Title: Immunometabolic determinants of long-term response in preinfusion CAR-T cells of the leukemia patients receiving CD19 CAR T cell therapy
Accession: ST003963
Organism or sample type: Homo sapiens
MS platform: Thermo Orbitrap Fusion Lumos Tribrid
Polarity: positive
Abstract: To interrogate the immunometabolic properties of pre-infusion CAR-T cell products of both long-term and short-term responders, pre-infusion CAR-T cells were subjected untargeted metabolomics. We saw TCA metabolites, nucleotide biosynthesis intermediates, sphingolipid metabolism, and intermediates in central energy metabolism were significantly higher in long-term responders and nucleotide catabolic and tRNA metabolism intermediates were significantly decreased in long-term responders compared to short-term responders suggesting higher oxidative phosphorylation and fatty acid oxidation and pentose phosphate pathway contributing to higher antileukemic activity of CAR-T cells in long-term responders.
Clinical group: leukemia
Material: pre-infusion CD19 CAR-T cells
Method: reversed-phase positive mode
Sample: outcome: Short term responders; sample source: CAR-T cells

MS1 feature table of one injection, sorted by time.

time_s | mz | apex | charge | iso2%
644 | 864.7678 | 1.6e5 | - | -
644 | 782.3877 | 1.6e5 | - | -
644 | 1082.2967 | 1.6e5 | - | -
644 | 915.7618 | 1.5e6 | 1 | 16
644 | 702.2140 | 8.7e5 | 1 | 61
644 | 887.7668 | 8.6e5 | 1 | -
644 | 966.6300 | 8.2e5 | 1 | -
644 | 994.2441 | 6.7e5 | - | -
644 | 971.7291 | 6.7e5 | 2 | -
644 | 927.7036 | 6.2e5 | - | -
644 | 949.7157 | 6.1e5 | - | -
644 | 926.2682 | 6.1e5 | 1 | -
644 | 850.2512 | 6.0e5 | 1 | 86
644 | 885.7516 | 5.1e5 | 1 | -
644 | 932.7940 | 4.6e5 | 1 | -
644 | 913.7452 | 4.4e5 | 1 | -
644 | 897.7503 | 4.3e5 | - | -
644 | 783.5708 | 4.3e5 | - | -
644 | 911.7299 | 4.3e5 | 1 | -
644 | 1015.7555 | 4.1e5 | 2 | -
644 | 1000.2873 | 4.0e5 | - | -
644 | 884.1782 | 4.0e5 | - | -
644 | 998.2883 | 3.5e5 | - | -
644 | 939.7608 | 3.4e5 | 1 | -
644 | 1037.7687 | 3.3e5 | 2 | -
644 | 895.7350 | 3.3e5 | 1 | -
644 | 943.7569 | 3.2e5 | - | -
644 | 780.3877 | 3.1e5 | - | -
644 | 1073.3057 | 2.9e5 | 1 | -
644 | 1014.8894 | 2.9e5 | - | -
644 | 931.7932 | 2.8e5 | - | -
644 | 889.7455 | 2.7e5 | - | -
644 | 975.8193 | 2.6e5 | 1 | -
644 | 854.4066 | 2.6e5 | 1 | 61
644 | 268.1041 | 2.6e5 | - | -
644 | 937.7453 | 2.3e5 | - | -
644 | 855.7413 | 2.3e5 | - | -
644 | 510.4362 | 2.2e5 | - | -
644 | 846.6584 | 2.0e5 | - | -
644 | 853.7251 | 2.0e5 | - | -
644 | 1019.8461 | 1.9e5 | - | -
644 | 923.8366 | 1.7e5 | - | -
644 | 1148.3253 | 1.7e5 | 1 | -
644 | 921.8227 | 1.7e5 | - | -
644 | 483.4056 | 1.7e5 | - | -
644 | 973.2344 | 1.7e5 | - | -
644 | 926.6955 | 1.6e5 | 2 | -
644 | 1059.7819 | 1.6e5 | - | -
645 | 994.7455 | 3.9e5 | - | -
645 | 341.3051 | 4.5e5 | - | -
645 | 149.0949 | 2.7e5 | - | -
645 | 202.0886 | 2.6e5 | - | -
645 | 359.3159 | 2.4e5 | - | -
645 | 125.0945 | 1.9e5 | - | -
645 | 227.2190 | 1.8e5 | - | -
647 | 176.1057 | 2.6e5 | - | -
648 | 124.0524 | 4.5e5 | - | -
648 | 861.6632 | 3.4e5 | - | -
648 | 925.2704 | 6.4e5 | - | -
648 | 125.0840 | 3.2e5 | - | -
648 | 1038.7717 | 2.1e5 | - | -
649 | 135.0790 | 5.6e5 | - | -
649 | 124.0923 | 3.5e5 | - | -
649 | 108.0555 | 3.2e5 | - | -
649 | 133.0634 | 2.3e5 | - | -
650 | 694.3997 | 1.4e6 | 1 | -
650 | 638.3373 | 1.2e6 | 1 | -
650 | 445.1202 | 5.1e5 | 1 | -
650 | 679.3641 | 4.6e5 | 1 | -
650 | 664.3532 | 4.2e5 | 1 | -
650 | 429.0890 | 3.7e5 | 1 | -
650 | 248.0590 | 2.9e5 | - | -
650 | 547.3998 | 1.7e5 | - | -
650 | 371.1013 | 1.3e6 | 1 | 13
650 | 178.2857 | 6.0e5 | - | -
650 | 565.2478 | 2.7e5 | - | -
650 | 643.2926 | 2.2e5 | - | -
651 | 356.0703 | 3.6e5 | - | -
651 | 223.0637 | 3.5e5 | - | -
651 | 951.2209 | 2.3e5 | - | -
651 | 970.8637 | 2.1e5 | - | -
651 | 357.0672 | 2.0e5 | - | -
651 | 366.3731 | 2.0e5 | - | -
651 | 995.2471 | 1.8e5 | - | -
651 | 973.2343 | 1.7e5 | - | -
651 | 111.0916 | 1.3e6 | - | -
651 | 112.0868 | 1.3e6 | - | -
651 | 924.2698 | 7.9e5 | - | -
654 | 950.6351 | 8.3e5 | 1 | -
654 | 178.2840 | 5.2e5 | - | -
654 | 955.5902 | 4.2e5 | - | -
654 | 522.5975 | 2.0e5 | - | -
654 | 268.2382 | 2.0e5 | - | -
654 | 125.0708 | 5.7e5 | - | -
654 | 201.0696 | 1.7e5 | - | -
655 | 169.1083 | 1.4e6 | - | -
655 | 137.0820 | 1.2e6 | - | -
655 | 167.1290 | 5.8e5 | - | -
655 | 242.1151 | 4.3e5 | - | -
655 | 208.1192 | 3.6e5 | - | -
655 | 194.1037 | 2.6e5 | - | -
655 | 114.1024 | 2.4e5 | - | -
655 | 166.1086 | 2.0e5 | - | -
655 | 168.1131 | 1.8e5 | - | -
655 | 341.3051 | 1.2e6 | - | -
655 | 685.4356 | 8.5e5 | 1 | -
655 | 359.3157 | 5.4e5 | 1 | -
656 | 395.2768 | 5.2e5 | - | -
656 | 416.3525 | 7.1e5 | 1 | -
656 | 355.2843 | 2.5e5 | - | -
657 | 137.0820 | 1.0e6 | - | -
657 | 202.0886 | 1.8e5 | - | -
657 | 531.4076 | 2.4e5 | - | -
658 | 179.0928 | 1.4e6 | - | -
658 | 607.3915 | 1.2e6 | 1 | -
658 | 681.4839 | 9.2e5 | - | -
658 | 139.0740 | 4.3e5 | - | -
658 | 177.0772 | 3.3e5 | - | -
658 | 551.3286 | 3.3e5 | 1 | -
658 | 912.7343 | 2.0e5 | - | -
658 | 838.6429 | 1.8e5 | - | -
658 | 199.0978 | 1.7e5 | - | -
659 | 721.5076 | 1.0e6 | 1 | -
659 | 1210.8123 | 2.8e5 | 1 | 32
659 | 495.2662 | 1.8e5 | - | -
660 | 793.5279 | 3.1e5 | 1 | -
660 | 169.1083 | 4.6e5 | - | -
660 | 284.2948 | 4.2e5 | - | -
661 | 682.4869 | 2.3e5 | - | -
661 | 706.4961 | 1.1e6 | 1 | 27
661 | 178.2846 | 6.6e5 | - | -
661 | 972.7329 | 4.6e5 | - | -
661 | 931.7926 | 2.8e5 | - | -
661 | 905.1835 | 2.0e5 | - | -
661 | 857.7584 | 1.6e5 | - | -
662 | 994.7457 | 3.1e5 | - | -
663 | 112.0504 | 3.1e5 | - | -
663 | 124.0921 | 2.6e5 | - | -
663 | 162.0900 | 2.7e5 | - | -
663 | 174.0900 | 1.6e5 | - | -
664 | 178.2850 | 6.6e5 | - | -
664 | 933.7959 | 1.9e5 | - | -
664 | 794.6871 | 1.9e5 | - | -
665 | 112.0868 | 1.2e6 | - | -
667 | 934.6398 | 7.4e5 | 1 | 22
667 | 141.9585 | 1.6e5 | - | -
667 | 336.3262 | 8.3e5 | 1 | -
668 | 369.3516 | 1.5e6 | 1 | -
668 | 178.2845 | 7.9e5 | - | -
668 | 937.7450 | 1.7e5 | - | -
669 | 139.0741 | 4.8e5 | - | -
669 | 149.0234 | 1.5e6 | 1 | -
669 | 144.9822 | 6.6e5 | - | -
669 | 279.1590 | 1.7e5 | - | -
671 | 1000.2872 | 7.5e5 | 1 | -
671 | 178.2841 | 7.0e5 | - | -
671 | 999.2890 | 6.8e5 | - | -
671 | 998.2883 | 6.4e5 | - | -
671 | 850.2511 | 6.0e5 | - | -
671 | 993.7420 | 4.3e5 | - | -
671 | 943.7568 | 3.3e5 | - | -
671 | 880.7477 | 3.2e5 | - | -
671 | 853.7255 | 2.0e5 | - | -
671 | 1147.3267 | 1.8e5 | 1 | -
671 | 855.7415 | 1.8e5 | - | -
671 | 815.6998 | 1.7e5 | - | -
671 | 871.7372 | 1.6e5 | - | -
672 | 512.4680 | 1.1e6 | 1 | -
672 | 169.1083 | 1.0e6 | - | -
672 | 188.0931 | 1.0e6 | - | -
672 | 130.1589 | 8.8e5 | - | -
672 | 486.4523 | 7.9e5 | - | -
672 | 231.1354 | 7.8e5 | - | -
672 | 216.1243 | 7.1e5 | - | -
672 | 123.0665 | 6.9e5 | - | -
672 | 203.1038 | 6.8e5 | - | -
672 | 170.0923 | 6.7e5 | - | -
672 | 164.1181 | 6.5e5 | - | -
672 | 242.1149 | 6.4e5 | - | -
672 | 215.1039 | 5.4e5 | - | -
672 | 256.1306 | 5.3e5 | - | -
672 | 219.1353 | 4.9e5 | - | -
672 | 123.0916 | 4.8e5 | - | -
672 | 191.1292 | 4.8e5 | - | -
672 | 164.0930 | 4.7e5 | - | -
672 | 245.1510 | 4.5e5 | - | -
672 | 218.1400 | 4.5e5 | - | -
672 | 258.1462 | 4.4e5 | - | -
672 | 270.1462 | 4.3e5 | - | -
672 | 174.0773 | 4.2e5 | - | -
672 | 195.0876 | 4.1e5 | - | -
672 | 206.1035 | 3.7e5 | - | -
672 | 158.0712 | 3.7e5 | - | -
672 | 218.1035 | 3.7e5 | - | -
672 | 208.1192 | 3.6e5 | - | -
672 | 133.0759 | 3.5e5 | - | -
672 | 244.1305 | 3.3e5 | - | -
672 | 230.1401 | 3.3e5 | - | -
672 | 255.1353 | 3.1e5 | - | -
672 | 282.1462 | 3.1e5 | - | -
672 | 272.1619 | 3.0e5 | - | -
672 | 191.0928 | 2.9e5 | - | -
672 | 236.1143 | 2.9e5 | - | -
672 | 297.1572 | 2.8e5 | - | -
672 | 268.1306 | 2.8e5 | - | -
672 | 203.1290 | 2.8e5 | - | -
672 | 311.1728 | 2.6e5 | - | -
672 | 205.1197 | 2.6e5 | - | -
672 | 194.1037 | 2.6e5 | - | -
672 | 168.1131 | 2.5e5 | - | -
672 | 284.1619 | 2.5e5 | - | -
672 | 204.0878 | 2.5e5 | - | -
672 | 232.1193 | 2.5e5 | - | -
672 | 245.1147 | 2.4e5 | - | -
672 | 166.1086 | 2.4e5 | - | -
672 | 247.1303 | 2.3e5 | - | -
672 | 162.0774 | 2.3e5 | - | -
672 | 253.1194 | 2.3e5 | - | -
672 | 222.1350 | 2.2e5 | - | -
672 | 309.1573 | 2.1e5 | - | -
672 | 155.1291 | 2.1e5 | - | -
672 | 254.1149 | 2.1e5 | - | -
672 | 259.1302 | 2.0e5 | - | -
672 | 169.0971 | 2.0e5 | - | -
672 | 212.0929 | 1.8e5 | - | -
672 | 205.1446 | 1.8e5 | - | -
672 | 205.1083 | 1.8e5 | - | -
672 | 207.1239 | 1.7e5 | - | -
672 | 223.1189 | 1.7e5 | - | -
672 | 259.1665 | 1.6e5 | - | -
672 | 180.1133 | 1.6e5 | - | -
672 | 211.1190 | 1.6e5 | - | -
672 | 174.1026 | 1.6e5 | - | -
672 | 194.0925 | 1.6e5 | - | -
673 | 473.3182 | 3.1e5 | - | -
673 | 1002.2850 | 2.1e5 | 1 | -
673 | 135.0790 | 4.5e5 | - | -
673 | 121.0760 | 3.8e5 | - | -
673 | 352.3396 | 3.6e5 | - | -
673 | 160.0869 | 3.2e5 | - | -
673 | 146.0713 | 3.1e5 | - | -
673 | 119.0603 | 2.8e5 | - | -
673 | 132.0555 | 2.5e5 | - | -
673 | 124.0504 | 2.4e5 | - | -
673 | 123.0746 | 2.2e5 | - | -
673 | 182.0925 | 1.7e5 | - | -
674 | 708.7808 | 7.3e5 | - | -
674 | 647.4591 | 3.1e5 | 1 | -
674 | 707.7775 | 2.3e5 | - | -
675 | 684.2033 | 3.3e5 | - | -
675 | 685.2038 | 2.4e5 | - | -
677 | 212.2372 | 2.3e5 | - | -
677 | 146.9804 | 2.9e5 | - | -
680 | 136.0868 | 1.3e6 | - | -
681 | 883.1712 | 1.8e5 | - | -
683 | 868.6698 | 2.1e5 | - | -
683 | 885.1830 | 1.8e5 | - | -
683 | 781.5562 | 1.8e5 | - | -
683 | 698.4987 | 1.7e5 | - | -
683 | 124.0920 | 2.6e5 | - | -
684 | 137.0821 | 1.0e6 | - | -
684 | 200.0931 | 8.4e5 | - | -
684 | 121.0634 | 4.7e5 | - | -
684 | 124.0899 | 4.1e5 | - | -
684 | 239.1041 | 1.9e5 | - | -
684 | 174.0900 | 1.8e5 | - | -
684 | 124.0524 | 3.9e5 | - | -
685 | 803.1344 | 2.1e5 | - | -
685 | 882.6705 | 1.8e5 | - | -
685 | 779.2308 | 1.8e5 | - | -
685 | 579.5309 | 1.7e5 | - | -
685 | 136.0616 | 1.5e6 | - | -
685 | 167.1290 | 6.6e5 | - | -
685 | 152.1183 | 5.0e5 | - | -
685 | 178.2865 | 4.1e5 | - | -
685 | 155.1291 | 3.2e5 | - | -
685 | 194.1401 | 3.0e5 | - | -
685 | 220.1556 | 1.7e5 | - | -
685 | 154.1339 | 1.6e5 | - | -
687 | 114.0912 | 4.9e5 | - | -
687 | 202.0887 | 2.4e5 | - | -
687 | 284.2948 | 2.1e5 | - | -
687 | 924.8294 | 1.8e5 | - | -
687 | 811.6034 | 1.8e5 | - | -
687 | 137.0959 | 1.8e5 | - | -
687 | 144.0768 | 1.7e5 | - | -
687 | 176.1182 | 1.7e5 | - | -
687 | 817.1321 | 1.6e5 | - | -
689 | 178.2833 | 4.1e5 | - | -
689 | 839.6485 | 3.0e5 | - | -
689 | 454.4258 | 2.1e5 | - | -
690 | 401.3416 | 7.9e5 | 1 | -
690 | 949.7163 | 6.5e5 | 2 | -
690 | 851.2519 | 3.9e5 | - | -
690 | 778.2309 | 3.1e5 | - | -
690 | 1074.3039 | 2.5e5 | - | -
690 | 1072.3070 | 2.1e5 | - | -
690 | 747.5342 | 1.6e5 | - | -
690 | 927.7034 | 6.7e5 | - | -
691 | 929.2087 | 2.2e5 | - | -
691 | 202.0877 | 1.6e5 | - | -
691 | 125.0945 | 1.6e5 | - | -
693 | 111.0915 | 1.3e6 | - | -
693 | 138.1024 | 1.1e6 | - | -
693 | 125.0840 | 2.5e5 | - | -
694 | 681.4936 | 2.1e5 | 2 | -
694 | 137.0821 | 1.1e6 | - | -
694 | 173.0821 | 3.8e5 | - | -
694 | 159.0664 | 3.4e5 | - | -
694 | 1194.8163 | 3.4e5 | 1 | -
694 | 160.0743 | 3.1e5 | - | -
694 | 659.4819 | 2.8e5 | - | -
694 | 825.1477 | 2.5e5 | - | -
694 | 272.1619 | 1.7e5 | - | -
694 | 232.1194 | 1.7e5 | - | -
695 | 202.0879 | 1.6e5 | - | -
696 | 140.1181 | 3.6e5 | - | -
696 | 155.1291 | 2.1e5 | - | -
696 | 139.0740 | 5.5e5 | - | -
697 | 371.1014 | 3.8e5 | 1 | -
697 | 780.6195 | 1.9e5 | - | -
697 | 355.0701 | 6.0e5 | 1 | -
697 | 429.0890 | 3.7e5 | 1 | -
697 | 780.3879 | 3.3e5 | - | -
697 | 615.4553 | 3.1e5 | 2 | -
697 | 445.1202 | 3.0e5 | 1 | -
697 | 854.4066 | 2.4e5 | - | -
697 | 637.4687 | 2.0e5 | 2 | -
697 | 248.0591 | 1.7e5 | - | -
700 | 177.0772 | 2.0e5 | - | -
700 | 178.1088 | 1.5e6 | - | -
700 | 137.0821 | 1.5e6 | - | -
700 | 169.1083 | 1.5e6 | - | -
700 | 176.0931 | 1.4e6 | - | -
700 | 190.1088 | 1.4e6 | - | -
700 | 177.1136 | 1.2e6 | - | -
700 | 125.1072 | 1.1e6 | - | -
700 | 128.1181 | 1.1e6 | - | -
700 | 204.1243 | 1.0e6 | - | -
700 | 164.1181 | 7.7e5 | - | -
700 | 167.1290 | 7.7e5 | - | -
700 | 140.1181 | 7.6e5 | - | -
700 | 231.1355 | 6.3e5 | - | -
700 | 154.0975 | 6.2e5 | - | -
700 | 152.1183 | 6.2e5 | - | -
700 | 139.0977 | 6.2e5 | - | -
700 | 156.0767 | 6.0e5 | - | -
700 | 206.1400 | 5.9e5 | - | -
700 | 189.1135 | 5.9e5 | - | -
700 | 191.1292 | 5.5e5 | - | -
700 | 179.1292 | 5.4e5 | - | -
700 | 218.1400 | 5.0e5 | - | -
700 | 195.0877 | 5.0e5 | - | -
700 | 219.1353 | 4.8e5 | - | -
700 | 209.1033 | 4.7e5 | - | -
700 | 164.0930 | 4.6e5 | - | -
700 | 131.0814 | 4.5e5 | - | -
700 | 169.0971 | 4.4e5 | - | -
700 | 208.1193 | 4.3e5 | - | -
700 | 233.1512 | 4.3e5 | - | -
700 | 123.0917 | 4.3e5 | - | -
700 | 242.1150 | 4.0e5 | - | -
700 | 180.1244 | 3.7e5 | - | -
700 | 230.1402 | 3.5e5 | - | -
700 | 256.1305 | 3.5e5 | - | -
700 | 245.1511 | 3.4e5 | - | -
700 | 181.1448 | 3.3e5 | - | -
700 | 258.1464 | 3.3e5 | - | -
700 | 193.1084 | 3.2e5 | - | -
700 | 244.1307 | 3.0e5 | - | -
700 | 178.1340 | 2.9e5 | - | -
700 | 155.0814 | 2.9e5 | - | -
700 | 166.1338 | 2.8e5 | - | -
700 | 153.1022 | 2.8e5 | - | -
700 | 193.1447 | 2.6e5 | - | -
700 | 194.1037 | 2.6e5 | - | -
700 | 197.1033 | 2.5e5 | - | -
700 | 236.1142 | 2.5e5 | - | -
700 | 272.1619 | 2.5e5 | - | -
700 | 201.1135 | 2.5e5 | - | -
700 | 593.4425 | 2.5e5 | 2 | -
700 | 203.1290 | 2.4e5 | - | -
700 | 137.1072 | 2.4e5 | - | -
700 | 223.1190 | 2.3e5 | - | -
700 | 207.1240 | 2.3e5 | - | -
700 | 247.1304 | 2.2e5 | - | -
700 | 194.0924 | 2.2e5 | - | -
700 | 166.1086 | 2.1e5 | - | -
700 | 141.1022 | 2.0e5 | - | -
700 | 257.1510 | 1.8e5 | - | -
700 | 182.0925 | 1.8e5 | - | -
700 | 176.1183 | 1.8e5 | - | -
700 | 244.1551 | 1.7e5 | - | -
701 | 121.0634 | 3.0e5 | - | -
701 | 905.6902 | 8.4e5 | - | -
701 | 884.1789 | 6.5e5 | - | -
701 | 571.4295 | 2.7e5 | 2 | -
701 | 817.6378 | 2.3e5 | 1 | -
701 | 135.0916 | 2.0e5 | - | -
701 | 160.0743 | 1.6e5 | - | -
